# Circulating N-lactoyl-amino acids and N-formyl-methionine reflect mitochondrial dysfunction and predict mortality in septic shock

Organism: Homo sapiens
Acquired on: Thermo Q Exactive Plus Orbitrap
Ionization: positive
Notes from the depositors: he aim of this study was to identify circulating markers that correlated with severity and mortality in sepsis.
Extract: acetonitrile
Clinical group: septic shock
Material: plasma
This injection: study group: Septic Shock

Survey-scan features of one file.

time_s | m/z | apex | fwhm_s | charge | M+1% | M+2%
250 | 518.317 | 8.4e5 | 5 | - | - | -
250 | 154.061 | 6.9e5 | 5 | - | - | -
250 | 531.312 | 6.9e5 | 5 | - | - | -
250 | 561.249 | 5.4e5 | 5 | - | - | -
250 | 89.058 | 3.9e5 | 6 | - | - | -
250 | 517.285 | 3.2e5 | 6 | - | - | -
250 | 86.060 | 2.1e5 | 8 | - | - | -
250 | 397.111 | 2.1e5 | 7 | - | - | -
250 | 291.031 | 1.5e5 | 12 | - | - | -
251 | 474.291 | 1.0e6 | 5 | - | - | -
251 | 487.286 | 9.6e5 | 5 | - | - | -
251 | 89.059 | 6.1e5 | 7 | - | - | -
251 | 246.108 | 5.2e5 | 6 | - | - | -
251 | 103.037 | 4.5e5 | 7 | - | - | -
251 | 111.563 | 4.2e5 | 5 | - | - | -
251 | 589.301 | 2.0e5 | 7 | - | - | -
252 | 473.197 | 1.4e6 | 5 | - | - | -
252 | 443.260 | 1.2e6 | 7 | 1 | 21 | -
252 | 372.195 | 8.5e5 | 8 | - | - | -
252 | 100.557 | 5.0e5 | 5 | - | - | -
252 | 416.185 | 2.6e5 | 7 | - | - | -
252 | 285.181 | 2.3e5 | 6 | - | - | -
252 | 223.020 | 2.0e5 | 8 | - | - | -
252 | 75.043 | 1.3e5 | 8 | - | - | -
252 | 82.945 | 1.1e5 | 22 | - | - | -
253 | 516.301 | 6.2e5 | 5 | - | - | -
253 | 560.328 | 2.3e5 | 5 | - | - | -
253 | 408.179 | 1.1e5 | 13 | - | - | -
255 | 472.275 | 1.3e6 | 5 | - | - | -
255 | 385.144 | 1.1e6 | 5 | - | - | -
255 | 89.060 | 1.0e6 | 12 | - | - | -
255 | 176.066 | 9.2e5 | 6 | - | - | -
255 | 402.256 | 5.9e5 | 8 | - | - | -
255 | 89.550 | 4.5e5 | 5 | - | - | -
255 | 323.170 | 3.7e5 | 7 | - | - | -
255 | 248.043 | 3.5e5 | 5 | - | - | -
255 | 87.044 | 3.1e5 | 5 | - | - | -
255 | 87.093 | 2.0e5 | 6 | - | - | -
255 | 372.222 | 1.9e5 | 3 | - | - | -
255 | 75.031 | 8.8e4 | 6 | - | - | -
